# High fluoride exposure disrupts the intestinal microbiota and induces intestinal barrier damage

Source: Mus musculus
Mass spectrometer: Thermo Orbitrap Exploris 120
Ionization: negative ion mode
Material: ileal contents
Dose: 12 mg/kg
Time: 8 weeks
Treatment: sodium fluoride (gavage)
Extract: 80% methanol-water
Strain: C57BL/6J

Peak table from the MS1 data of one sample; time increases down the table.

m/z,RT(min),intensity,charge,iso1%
782.8249,0.58,8.8e5,-,-
649.0153,0.58,8.6e5,-,-
908.7651,0.58,8.3e5,-,-
944.8063,0.58,8.3e5,-,-
788.9309,0.58,8.0e5,-,-
748.8314,0.58,7.6e5,-,-
763.8426,0.58,7.4e5,-,-
664.8711,0.58,7.4e5,-,-
720.9433,0.58,6.8e5,-,-
732.9771,0.58,6.6e5,-,-
695.8555,0.58,6.6e5,-,-
680.9629,0.58,6.3e5,-,-
257.0651,0.58,6.3e5,-,-
312.0184,0.58,6.1e5,-,-
800.9644,0.58,6.0e5,-,-
720.7792,0.58,5.9e5,-,-
788.7668,0.58,5.2e5,-,-
748.9508,0.58,5.1e5,-,-
737.8353,0.58,5.0e5,-,-
652.9566,0.58,5.0e5,-,-
593.9331,0.58,5.0e5,-,-
729.9068,0.58,4.9e5,-,-
546.8395,0.58,4.7e5,-,-
661.9205,0.58,4.6e5,-,-
784.9908,0.58,4.3e5,-,-
350.8931,0.58,4.2e5,-,-
865.8828,0.58,4.1e5,-,-
804.9016,0.58,4.0e5,-,-
238.0231,0.58,3.7e5,-,-
810.8357,0.58,3.6e5,-,-
410.8638,0.58,3.4e5,-,-
568.8309,0.59,1.7e6,-,-
500.8437,0.59,1.4e6,-,-
663.9078,0.59,1.2e6,-,-
196.9466,0.59,9.7e5,-,-
432.8563,0.59,8.2e5,-,-
747.8706,0.59,7.9e5,-,-
325.0525,0.59,7.8e5,-,-
799.8840,0.59,5.9e5,-,-
612.9753,0.59,5.3e5,-,-
306.0101,0.59,5.3e5,-,-
831.8300,0.59,4.9e5,-,-
627.8697,0.59,3.2e5,-,-
443.9715,0.59,2.6e6,-,-
459.9451,0.59,2.4e6,-,-
335.0078,0.59,2.1e6,-,-
527.9328,0.59,2.1e6,-,-
511.9591,0.59,1.9e6,-,-
391.9576,0.59,1.8e6,-,-
595.9208,0.59,1.8e6,-,-
323.9707,0.59,1.7e6,-,-
402.9951,0.59,1.7e6,-,-
679.8821,0.59,9.0e5,-,-
418.9691,0.59,8.8e5,-,-
221.9992,0.60,2.6e6,-,-
267.0205,0.60,2.1e6,-,-
411.9301,0.60,2.1e6,-,-
289.9864,0.60,1.5e6,-,-
349.0233,0.60,1.1e6,-,-
237.9732,0.60,7.5e5,-,-
187.9963,0.60,6.1e5,-,-
319.0187,0.60,2.7e6,-,-
258.0703,0.60,2.7e6,-,-
272.0858,0.60,2.4e6,-,-
301.0081,0.60,2.2e6,-,-
200.0173,0.60,2.1e6,-,-
281.0863,0.60,2.0e6,-,-
346.0292,0.60,1.5e6,-,-
259.0543,0.60,1.5e6,-,-
242.0754,0.60,1.4e6,-,-
267.0056,0.60,1.3e6,-,-
207.9683,0.60,1.2e6,-,-
194.1030,0.60,1.1e6,-,-
320.1002,0.60,8.6e5,-,-
321.0844,0.61,2.5e6,-,-
315.0237,0.61,2.5e6,-,-
426.0228,0.61,2.4e6,-,-
273.0699,0.61,1.8e6,-,-
214.0329,0.61,1.6e6,-,-
334.1249,0.61,1.4e6,-,-
425.0384,0.61,1.3e6,-,-
279.0760,0.61,1.1e6,-,-
325.1247,0.61,1.1e6,-,-
462.0193,0.61,1.1e6,-,-
287.0492,0.61,8.8e5,-,-
711.9932,0.61,8.8e5,-,-
573.0188,0.61,8.6e5,-,-
237.9872,0.61,7.6e5,-,-
389.0718,0.61,6.3e5,-,-
727.9661,0.61,5.6e5,-,-
441.9969,0.61,4.8e5,-,-
321.1303,0.61,4.7e5,-,-
435.9704,0.61,4.2e5,-,-
387.1133,0.61,3.9e5,-,-
161.0564,0.61,3.3e5,-,-
668.0285,0.61,2.6e6,1,15
440.0387,0.61,2.6e6,-,-
433.9735,0.61,2.4e6,-,-
690.0104,0.61,1.7e6,-,-
74.0246,0.61,1.5e6,-,-
580.9698,0.61,1.5e6,-,-
311.1089,0.61,1.5e6,-,-
558.9880,0.61,1.4e6,-,-
468.0806,0.61,1.3e6,-,-
301.0654,0.61,1.1e6,-,-
815.0245,0.61,9.5e5,-,-
295.0001,0.61,8.6e5,-,-
646.1138,0.61,8.6e5,-,-
315.0804,0.61,8.5e5,-,-
344.1007,0.61,8.4e5,-,-
684.0003,0.61,7.1e5,-,-
477.9548,0.61,5.9e5,-,-
181.0714,0.61,5.8e5,-,-
570.1289,0.61,5.4e5,-,-
307.1252,0.61,5.4e5,-,-
270.0758,0.61,4.5e5,-,-
71.0137,0.61,4.2e5,-,-
328.9618,0.62,2.5e6,-,-
793.0420,0.62,1.6e6,-,-
423.1326,0.62,1.4e6,-,-
475.9581,0.62,1.3e6,-,-
624.1320,0.62,1.2e6,-,-
257.0444,0.62,9.9e5,-,-
125.0065,0.62,8.8e5,-,-
491.9321,0.62,8.6e5,-,-
918.0572,0.62,7.4e5,-,-
379.0427,0.62,5.1e5,-,-
386.9201,0.62,4.7e5,-,-
898.0744,0.62,4.6e5,-,-
795.0399,0.62,4.4e5,-,-
388.9171,0.62,3.7e5,-,-
190.0383,0.62,3.5e5,-,-
202.0830,0.62,3.4e5,-,-
560.9841,0.62,3.3e5,-,-
131.0823,0.62,2.5e6,-,-
771.0612,0.62,2.4e6,1,19
326.1085,0.62,2.4e6,1,11
466.1226,0.62,1.8e6,-,-
164.0383,0.62,1.7e6,-,-
537.0057,0.62,1.6e6,-,-
602.1498,0.62,1.5e6,-,-
896.0755,0.62,1.5e6,-,-
874.0939,0.62,1.4e6,-,-
396.0043,0.62,1.1e6,1,24
175.0721,0.62,1.1e6,-,-
312.0930,0.62,1.1e6,-,-
330.9582,0.62,1.0e6,-,-
727.1648,0.62,7.8e5,-,-
205.0824,0.62,7.4e5,-,-
232.0465,0.62,7.3e5,-,-
321.1407,0.62,7.0e5,-,-
807.0378,0.62,6.3e5,-,-
548.1477,0.62,6.2e5,-,-
682.0238,0.62,6.0e5,-,-
876.0892,0.62,5.9e5,-,-
674.1448,0.62,5.6e5,-,-
477.1355,0.62,5.1e5,-,-
809.0206,0.62,5.0e5,-,-
539.0029,0.62,4.9e5,-,-
314.9931,0.62,4.9e5,-,-
940.0397,0.62,4.4e5,-,-
673.1615,0.62,4.3e5,-,-
787.0397,0.62,4.1e5,-,-
799.1620,0.62,4.1e5,-,-
785.0567,0.62,3.8e5,-,-
217.0475,0.62,2.8e6,-,-
549.1307,0.62,1.3e6,-,-
286.0596,0.62,1.1e6,-,-
128.0350,0.62,1.0e6,-,-
410.0123,0.62,9.6e5,-,-
219.0450,0.62,8.9e5,-,-
102.0558,0.62,7.1e5,-,-
79.9576,0.62,6.7e5,-,-
378.0883,0.62,6.4e5,-,-
358.0917,0.62,5.9e5,-,-
411.9919,0.62,5.2e5,-,-
662.0197,0.62,5.2e5,-,-
167.0225,0.62,5.2e5,-,-
366.0255,0.62,5.1e5,-,-
181.0382,0.62,4.5e5,-,-
245.0427,0.63,2.3e6,-,-
167.9968,0.63,2.0e6,-,-
233.0773,0.63,1.5e6,-,-
263.0834,0.63,1.3e6,-,-
275.0533,0.63,9.5e5,-,-
571.1127,0.63,6.8e5,-,-
344.9354,0.63,6.7e5,-,-
591.1373,0.63,6.4e5,-,-
247.0398,0.63,6.1e5,-,-
277.0504,0.63,4.2e5,-,-
431.9943,0.63,3.8e5,-,-
412.0088,0.63,3.8e5,-,-
213.0169,0.63,3.7e5,-,-
411.0738,0.63,3.6e5,-,-
232.0934,0.63,3.4e5,-,-
253.0495,0.63,2.4e6,-,-
126.0113,0.63,1.0e6,-,-
399.1182,0.63,9.3e5,-,-
318.0494,0.63,9.2e5,-,-
239.9242,0.63,8.0e5,-,-
